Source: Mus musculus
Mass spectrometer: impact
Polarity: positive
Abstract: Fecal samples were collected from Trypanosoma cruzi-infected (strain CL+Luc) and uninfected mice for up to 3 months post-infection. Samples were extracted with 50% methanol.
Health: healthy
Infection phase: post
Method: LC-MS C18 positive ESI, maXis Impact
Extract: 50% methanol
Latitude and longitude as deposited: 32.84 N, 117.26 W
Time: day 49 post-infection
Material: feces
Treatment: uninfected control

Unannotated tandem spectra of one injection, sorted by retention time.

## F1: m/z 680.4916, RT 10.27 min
very strong (above 60% of base peak): 117.0951 175.1360 380.2491 389.2542 447.2961 468.2999 505.3355 676.9754 677.4677 678.1190 678.4484. strong (25-60%): 157.1252 409.2690 410.2621 438.2904 439.2774 449.2734 678.7886.

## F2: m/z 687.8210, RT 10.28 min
very strong (above 60% of base peak): 117.0958 684.9647 685.2138 685.4641. strong (25-60%): 115.0792 175.1393 389.2530 439.2830 447.2934 468.3016 505.3359 563.3723 621.4215 679.4590 684.4590 684.7218 685.7139 685.9597.

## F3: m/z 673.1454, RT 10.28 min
very strong (above 60% of base peak): 671.4407. strong (25-60%): 108.0895 117.0960 175.1377 389.2564 405.2505 463.2894 505.3416. medium (5-25%): 99.0849 115.0801 186.1304 313.2055 375.2388 409.2709 433.2802 447.2907 563.3778 621.4182.

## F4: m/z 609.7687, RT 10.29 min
very strong (above 60% of base peak): 108.0910 117.0957 175.1361 447.2946 467.3088 505.3348 563.3734. strong (25-60%): 87.0511 115.0799 137.1116 186.1300 313.2027 371.2457 389.2537 390.2556 429.2873 438.2835 506.3411.

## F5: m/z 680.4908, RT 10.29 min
very strong (above 60% of base peak): 117.0947 175.1374 409.2687 447.2901 468.3012 505.3343 677.4620 678.1172 678.4497. strong (25-60%): 380.2484 381.2413 389.2537 410.2584 438.2907 467.3062 468.7993 497.3179 621.4174.

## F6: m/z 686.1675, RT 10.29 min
very strong (above 60% of base peak): 682.4570 682.7910 683.1291. strong (25-60%): 682.9500 683.4593 684.4666. medium (5-25%): 117.0958 371.2435 389.2515 439.2800 447.2946 467.3115 468.3026 505.3380 563.3793 621.4203 682.7036 683.9850.

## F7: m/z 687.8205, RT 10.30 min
very strong (above 60% of base peak): 684.9656 685.2134. strong (25-60%): 175.1341 389.2572 391.2359 410.2592 439.2825 447.2957 468.3024 497.3199 505.3350 621.4175 673.1242 679.4641 684.4664 684.7230 685.4687 685.9564.

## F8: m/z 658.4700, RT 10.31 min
very strong (above 60% of base peak): 117.0950 656.9240. strong (25-60%): 108.0900 175.1368 233.1784 380.2467 389.2544 419.2626 438.2909 447.2962 563.3755 621.4156 654.9647 655.4675 656.4265 656.6719. medium (5-25%): 115.0772 157.1263.

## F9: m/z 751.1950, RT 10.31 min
very strong (above 60% of base peak): 749.5215. strong (25-60%): 99.0839 115.0807 117.0959 133.0909 157.1253 175.1358 391.2325 447.2980 461.2856 562.3690 621.4172 672.7982 679.4543 708.4619 710.4825 710.7408 736.4955.

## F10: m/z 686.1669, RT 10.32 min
very strong (above 60% of base peak): 682.7914 683.1243. strong (25-60%): 682.4526 683.4621. medium (5-25%): 117.0944 175.1356 389.2545 447.2939 505.3327 526.3399 621.4139 679.4621 682.6996 682.9513 683.2025 683.7863 683.9822 684.4692.

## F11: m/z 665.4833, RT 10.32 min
very strong (above 60% of base peak): 662.9494 663.1985 663.4485. strong (25-60%): 663.7023. medium (5-25%): 117.0957 175.1373 313.1988 388.2463 389.2516 405.2480 417.2670 438.2901 446.2864 447.2926 475.3100 504.3318 663.7760 663.9526.

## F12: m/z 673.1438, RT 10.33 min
very strong (above 60% of base peak): 175.1359 389.2559 446.2882 447.2956 505.3387 563.3741 621.4229 671.4435. strong (25-60%): 117.0953 186.1276 409.2662 417.2687 438.2910 475.3091 504.3299.

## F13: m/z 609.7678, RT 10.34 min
very strong (above 60% of base peak): 447.2979 505.3364 563.3781. strong (25-60%): 117.0954 175.1354 371.2437 389.2534 409.2698 438.2911 467.3089.

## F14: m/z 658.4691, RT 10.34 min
very strong (above 60% of base peak): 117.0961 175.1379 447.2954. strong (25-60%): 99.0854 157.1263 361.2267 380.2485 389.2549 409.2698 438.2893 482.3205 505.3340 511.3392 563.3749 621.4206 654.9651 656.6826 656.9337.

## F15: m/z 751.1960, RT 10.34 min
very strong (above 60% of base peak): 117.0950 749.5210. strong (25-60%): 133.0915 175.1367 389.2442 447.2927 505.3375 563.3800 621.4172 673.1205 708.2174 708.4659 710.4805 710.7323 736.1599 737.5075 747.5073 747.8315.

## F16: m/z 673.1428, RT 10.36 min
very strong (above 60% of base peak): 117.0949 389.2534 405.2462 409.2655 447.2900 475.3061 505.3390 563.3772 621.4149 671.4421. strong (25-60%): 175.1369 380.2506 388.2433 417.2668 446.2899 463.2895 504.3291 637.4161.

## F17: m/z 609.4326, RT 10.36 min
very strong (above 60% of base peak): 447.2977 467.3138. strong (25-60%): 117.0949 175.1356 331.2133 351.2266 380.2461 389.2520 409.2691 438.2917 505.3402 563.3724.

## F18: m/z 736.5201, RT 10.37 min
very strong (above 60% of base peak): 732.7396 732.9930 733.2405. strong (25-60%): 115.0803 117.0952 157.1263 175.1342 186.1285 395.2514 518.3416 541.3486 570.8752 679.4637 697.2059 697.4642 721.8239 733.4979 735.0168.

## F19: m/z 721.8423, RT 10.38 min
very strong (above 60% of base peak): 719.2186 719.4803. strong (25-60%): 117.0956 157.1259 175.1383 347.2083 389.2527 417.2666 419.2610 431.2784 447.2992 504.3226 672.7937 673.1232 679.4629 702.4691 718.9702 719.7247.

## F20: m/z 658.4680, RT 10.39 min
very strong (above 60% of base peak): 117.0956 389.2517 447.2944 505.3387 563.3734 621.4193. strong (25-60%): 175.1369 395.7559 409.2691 419.2629 424.2749 438.2879 453.2952 482.3155 496.3321 511.3361 651.4292 656.9291.

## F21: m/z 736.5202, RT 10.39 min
very strong (above 60% of base peak): 99.0856 563.3788 721.4919 733.0005 733.2405 734.5026. strong (25-60%): 173.1003 175.1348 425.2627 447.2938 496.3274 505.3395 541.3524 621.4216 679.4668 721.8201 732.7457 733.4906.

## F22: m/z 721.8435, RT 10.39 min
very strong (above 60% of base peak): 117.0958 157.1249 175.1368 505.3319 548.3558 621.4198 719.2125 719.7180. strong (25-60%): 108.0892 115.0799 405.2486 447.2945 453.2973 491.3205 504.3288 672.7851 718.9747 719.4819.

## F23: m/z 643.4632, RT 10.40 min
very strong (above 60% of base peak): 640.9349 641.1860 641.4376. strong (25-60%): 641.6862 641.9378. medium (5-25%): 81.0346 108.0884 115.0794 117.0959 137.1106 175.1362 389.2542 431.2853 447.2962 460.2999 505.3393 563.3784 621.4208.

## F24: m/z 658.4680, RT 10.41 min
very strong (above 60% of base peak): 389.2533 409.2676 438.2946 447.2927 467.3101 482.3184 505.3323 563.3784 621.4224 656.9282. strong (25-60%): 175.1407 366.2312 380.2467 395.2552 453.2916 511.3381 651.4380 656.4368.

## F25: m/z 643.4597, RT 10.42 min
very strong (above 60% of base peak): 640.9389 641.1871 641.4370. strong (25-60%): 641.6882. medium (5-25%): 108.0913 115.0805 117.0950 175.1369 313.2047 371.2454 389.2495 433.2795 447.2921 460.3053 505.3360 549.3575 563.3843 641.9310.

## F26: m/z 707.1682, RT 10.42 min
very strong (above 60% of base peak): 705.5009. strong (25-60%): 115.0795 117.0960 157.1263 175.1361 233.1812 313.2005 389.2508 563.3740 687.4695 704.4568. medium (5-25%): 87.0476 99.0848 431.2802 446.2789 688.4744 704.2141 704.7800.

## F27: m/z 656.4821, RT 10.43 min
very strong (above 60% of base peak): 653.1863 653.4373. strong (25-60%): 117.0959 563.3820 652.9395 653.6784 653.7727 654.1246 654.4545. medium (5-25%): 175.1362 419.2591 447.2937 453.2968 477.3092 482.3179 505.3374 621.4197 651.4303.

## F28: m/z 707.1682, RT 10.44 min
very strong (above 60% of base peak): 705.4907. strong (25-60%): 99.0853 117.0962 175.1350 233.1780 381.2346 389.2528 409.2698 433.2755 439.2803 447.2956 467.3050 468.3007 496.3362 621.4228. medium (5-25%): 431.2786 475.3069 679.4590.

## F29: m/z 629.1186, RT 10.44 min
very strong (above 60% of base peak): 627.4117. strong (25-60%): 99.0856 108.0911 115.0789 117.0955 157.1249 389.2585 447.2952 621.4166. medium (5-25%): 166.1314 175.1380 313.2019 380.2502 438.2907 487.3243 496.3351 505.3347 610.0880.

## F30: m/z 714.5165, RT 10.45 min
very strong (above 60% of base peak): 710.9786 711.2339. strong (25-60%): 117.0955 461.2936 658.1149 658.4441 692.1310 692.4666 692.8058 710.7327 711.4809 712.4730. medium (5-25%): 403.2496 432.2740 447.2947 659.1169 699.4774 712.1487.
